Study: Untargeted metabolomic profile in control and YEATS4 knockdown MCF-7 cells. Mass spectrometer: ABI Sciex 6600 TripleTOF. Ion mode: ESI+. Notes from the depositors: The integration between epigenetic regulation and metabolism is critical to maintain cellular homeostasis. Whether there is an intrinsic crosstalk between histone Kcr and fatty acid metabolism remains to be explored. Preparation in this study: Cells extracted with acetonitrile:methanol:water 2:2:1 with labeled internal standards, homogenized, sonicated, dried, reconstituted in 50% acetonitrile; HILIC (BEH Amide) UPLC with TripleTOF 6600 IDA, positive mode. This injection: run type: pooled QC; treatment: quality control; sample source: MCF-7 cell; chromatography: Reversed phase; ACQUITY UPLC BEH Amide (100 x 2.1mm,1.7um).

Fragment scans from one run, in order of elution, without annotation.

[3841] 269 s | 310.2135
[46.965, 0.117]
[56.967, 0.117]
[57.072, 0.117]
[84.049, 0.352]
[86.098, 0.469]
[98.978, 1.000]
[120.080, 0.235]
[124.046, 0.235]
[140.040, 0.235]
[168.076, 0.235]
[170.059, 0.586]
[179.037, 0.235]
[180.071, 0.352]
[188.063, 0.235]
[227.010, 0.235]
[228.019, 0.235]
[249.050, 0.235]
[286.035, 0.235]

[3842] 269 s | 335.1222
[72.963, 0.073]
[91.059, 0.073]
[100.045, 0.073]
[108.015, 0.073]
[128.055, 0.311]
[147.019, 0.147]
[150.004, 0.110]
[159.102, 0.073]
[160.050, 0.184]
[160.997, 0.073]
[176.074, 0.330]
[186.022, 0.110]
[190.022, 0.110]
[204.036, 1.000]
[222.053, 0.147]
[243.100, 0.110]
[256.984, 0.110]
[289.107, 0.572]

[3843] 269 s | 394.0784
[42.928, 0.109]
[62.040, 0.109]
[86.102, 0.109]
[89.114, 0.109]
[113.066, 0.218]
[132.108, 0.218]
[142.033, 0.326]
[170.031, 0.218]
[176.071, 0.326]
[198.983, 0.326]
[204.042, 0.435]
[236.079, 0.435]
[245.054, 0.218]
[252.058, 0.435]
[273.993, 0.218]
[289.117, 0.218]
[312.070, 1.000]
[335.120, 0.544]

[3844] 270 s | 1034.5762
[47.068, 0.137]
[155.025, 0.137]
[158.144, 0.137]
[177.074, 0.137]
[188.889, 0.274]
[210.109, 0.137]
[247.171, 0.137]
[276.193, 0.137]
[277.002, 0.137]
[280.795, 0.137]
[312.080, 0.274]
[338.721, 0.137]
[348.102, 0.137]
[395.176, 0.137]
[399.892, 0.137]
[470.489, 0.137]
[542.090, 0.137]
[1034.576, 1.000]

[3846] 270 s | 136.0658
[40.069, 0.039]
[43.005, 0.039]
[44.030, 0.045]
[44.922, 0.039]
[45.056, 0.045]
[58.007, 0.045]
[65.015, 0.135]
[67.032, 0.180]
[77.022, 0.045]
[82.043, 0.045]
[89.932, 0.045]
[92.024, 0.180]
[94.045, 0.090]
[109.053, 0.135]
[118.065, 0.045]
[119.038, 1.000]
[124.964, 0.045]
[136.069, 0.225]

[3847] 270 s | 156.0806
[55.940, 0.296]
[56.969, 0.296]
[70.958, 0.444]
[72.085, 0.148]
[72.939, 0.591]
[81.048, 0.148]
[82.057, 0.444]
[83.065, 0.591]
[85.083, 0.296]
[91.056, 0.148]
[93.046, 0.739]
[95.062, 0.444]
[96.062, 0.148]
[110.078, 1.000]
[111.058, 0.148]
[118.067, 0.296]
[119.040, 0.296]
[136.066, 0.296]

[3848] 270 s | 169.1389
[54.083, 0.052]
[54.935, 0.052]
[55.960, 0.052]
[57.074, 0.104]
[67.049, 0.052]
[68.058, 0.052]
[72.079, 0.052]
[77.039, 0.052]
[79.062, 0.052]
[81.062, 0.052]
[83.979, 0.104]
[95.073, 0.052]
[96.046, 0.281]
[109.081, 0.104]
[121.091, 0.104]
[124.082, 0.104]
[134.065, 1.000]
[152.076, 0.104]

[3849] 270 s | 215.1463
[70.067, 1.000]
[98.978, 0.078]
[112.927, 0.052]
[154.935, 0.048]

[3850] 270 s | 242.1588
[54.987, 0.034]
[56.965, 0.034]
[70.067, 0.066]
[83.002, 0.034]
[98.978, 1.000]
[99.983, 0.186]
[101.016, 0.034]
[111.006, 0.023]
[141.045, 0.070]

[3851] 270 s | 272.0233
[56.966, 0.066]
[71.953, 0.033]
[72.067, 0.033]
[75.028, 0.066]
[82.999, 0.066]
[93.071, 0.066]
[98.977, 1.000]
[99.980, 0.193]
[140.993, 0.066]
[153.028, 0.066]
[154.939, 0.066]
[168.016, 0.066]
[171.064, 0.066]
[181.992, 0.066]
[189.063, 0.066]
[214.958, 0.066]
[227.039, 0.066]
[231.091, 0.066]

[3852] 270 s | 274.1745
[43.054, 0.080]
[55.045, 0.080]
[60.082, 0.240]
[71.052, 1.000]
[82.997, 0.240]
[85.030, 0.240]
[86.101, 0.240]
[98.977, 0.676]
[111.006, 0.240]
[124.057, 0.880]
[126.991, 0.160]
[142.067, 0.320]
[153.085, 0.160]
[168.096, 0.501]
[173.070, 0.240]
[179.063, 0.160]
[198.088, 0.160]
[214.102, 0.861]

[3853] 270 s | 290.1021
[56.967, 0.059]
[86.101, 0.098]
[98.977, 1.000]
[102.953, 0.039]
[116.000, 0.039]
[120.069, 0.039]
[124.044, 0.039]
[142.055, 0.039]
[153.029, 0.098]
[158.932, 0.039]
[170.053, 0.152]
[189.015, 0.039]
[230.082, 0.098]
